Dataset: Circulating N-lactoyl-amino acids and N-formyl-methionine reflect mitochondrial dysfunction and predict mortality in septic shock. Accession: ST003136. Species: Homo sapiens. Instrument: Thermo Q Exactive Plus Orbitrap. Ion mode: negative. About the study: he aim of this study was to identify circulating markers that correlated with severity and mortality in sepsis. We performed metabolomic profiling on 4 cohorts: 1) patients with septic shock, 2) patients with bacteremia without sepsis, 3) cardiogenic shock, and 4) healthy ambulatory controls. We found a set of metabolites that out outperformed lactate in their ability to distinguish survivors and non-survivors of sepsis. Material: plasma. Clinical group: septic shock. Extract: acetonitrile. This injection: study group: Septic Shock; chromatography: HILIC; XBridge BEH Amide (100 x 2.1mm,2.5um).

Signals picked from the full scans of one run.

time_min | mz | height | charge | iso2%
1.46 | 216.033 | 1.0e6 | - | -
1.46 | 173.987 | 8.3e5 | - | -
1.46 | 239.092 | 8.1e5 | - | -
1.46 | 560.314 | 8.0e5 | - | -
1.46 | 188.986 | 7.7e5 | - | -
1.46 | 429.196 | 7.0e5 | - | -
1.46 | 225.060 | 6.7e5 | - | -
1.46 | 290.131 | 2.5e5 | - | -
1.47 | 536.314 | 1.3e6 | 1 | -
1.47 | 99.042 | 1.2e6 | - | -
1.47 | 185.155 | 1.0e6 | - | -
1.47 | 267.197 | 9.4e5 | - | -
1.47 | 137.052 | 6.7e5 | - | -
1.47 | 397.172 | 6.7e5 | - | -
1.47 | 593.479 | 6.7e5 | - | -
1.47 | 221.110 | 6.4e5 | - | -
1.47 | 329.176 | 6.1e5 | - | -
1.47 | 634.387 | 5.3e5 | - | -
1.47 | 74.090 | 4.4e5 | - | -
1.47 | 419.207 | 3.6e5 | - | -
1.47 | 852.609 | 3.3e5 | - | -
1.47 | 291.197 | 3.2e5 | - | -
1.47 | 253.065 | 3.0e5 | - | -
1.47 | 338.116 | 2.7e5 | - | -
1.47 | 99.292 | 2.1e5 | - | -
1.47 | 251.995 | 1.9e5 | - | -
1.49 | 532.283 | 1.3e6 | 1 | -
1.49 | 476.248 | 1.2e6 | - | -
1.49 | 868.606 | 1.1e6 | 1 | -
1.49 | 864.576 | 9.2e5 | 1 | -
1.49 | 578.324 | 7.2e5 | - | -
1.49 | 866.590 | 6.3e5 | 1 | -
1.49 | 250.136 | 6.1e5 | - | -
1.49 | 178.992 | 5.0e5 | - | -
1.49 | 258.044 | 4.1e5 | - | -
1.49 | 606.356 | 3.0e5 | - | -
1.49 | 191.046 | 2.2e5 | - | -
1.49 | 73.038 | 2.0e5 | - | -
1.49 | 164.018 | 1.8e5 | - | -
1.49 | 596.497 | 1.8e5 | - | -
1.51 | 395.891 | 1.2e6 | - | -
1.51 | 404.207 | 1.0e6 | 1 | -
1.51 | 359.187 | 7.5e5 | - | -
1.51 | 530.125 | 6.2e5 | - | -
1.51 | 188.002 | 6.2e5 | - | -
1.51 | 500.048 | 5.7e5 | - | -
1.51 | 530.267 | 5.1e5 | - | -
1.51 | 236.105 | 4.8e5 | - | -
1.51 | 142.051 | 4.4e5 | - | -
1.51 | 474.167 | 3.8e5 | - | -
1.51 | 219.139 | 3.6e5 | - | -
1.51 | 383.136 | 3.6e5 | - | -
1.51 | 311.105 | 2.3e5 | - | -
1.53 | 115.040 | 1.2e6 | - | -
1.53 | 487.200 | 9.6e5 | - | -
1.53 | 164.035 | 9.5e5 | - | -
1.53 | 180.067 | 8.9e5 | - | -
1.53 | 157.087 | 8.3e5 | - | -
1.53 | 633.167 | 7.9e5 | 1 | -
1.53 | 152.986 | 7.7e5 | - | -
1.53 | 630.319 | 7.3e5 | - | -
1.53 | 265.181 | 3.9e5 | - | -
1.53 | 165.042 | 3.6e5 | - | -
1.53 | 576.309 | 3.6e5 | - | -
1.53 | 709.257 | 3.2e5 | - | -
1.53 | 573.182 | 2.9e5 | - | -
1.53 | 205.123 | 2.5e5 | - | -
1.55 | 434.137 | 1.0e6 | - | -
1.55 | 344.071 | 1.0e6 | - | -
1.55 | 291.996 | 9.1e5 | - | -
1.55 | 149.048 | 8.9e5 | - | -
1.55 | 418.142 | 8.7e5 | - | -
1.55 | 766.539 | 8.3e5 | - | -
1.55 | 151.053 | 7.9e5 | - | -
1.55 | 799.560 | 6.7e5 | 1 | -
1.55 | 191.108 | 6.3e5 | - | -
1.55 | 762.508 | 6.1e5 | - | -
1.55 | 352.132 | 5.7e5 | - | -
1.55 | 814.560 | 4.3e5 | - | -
1.55 | 134.025 | 3.9e5 | - | -
1.55 | 181.123 | 2.9e5 | - | -
1.55 | 332.106 | 2.9e5 | - | -
1.55 | 166.051 | 2.5e5 | - | -
1.55 | 215.129 | 2.1e5 | - | -
1.57 | 412.153 | 1.1e6 | 1 | -
1.57 | 385.169 | 1.0e6 | 1 | -
1.57 | 232.059 | 6.9e5 | - | -
1.57 | 790.563 | 6.7e5 | 1 | -
1.57 | 284.223 | 6.6e5 | - | -
1.57 | 801.576 | 5.3e5 | 1 | -
1.57 | 410.137 | 5.0e5 | - | -
1.57 | 120.996 | 4.8e5 | - | -
1.57 | 254.072 | 4.4e5 | - | -
1.57 | 135.056 | 4.2e5 | - | -
1.57 | 714.509 | 3.7e5 | - | -
1.57 | 147.118 | 3.3e5 | - | -
1.57 | 489.321 | 3.1e5 | - | -
1.57 | 743.543 | 2.8e5 | - | -
1.57 | 716.522 | 2.7e5 | - | -
1.57 | 103.004 | 2.4e5 | - | -
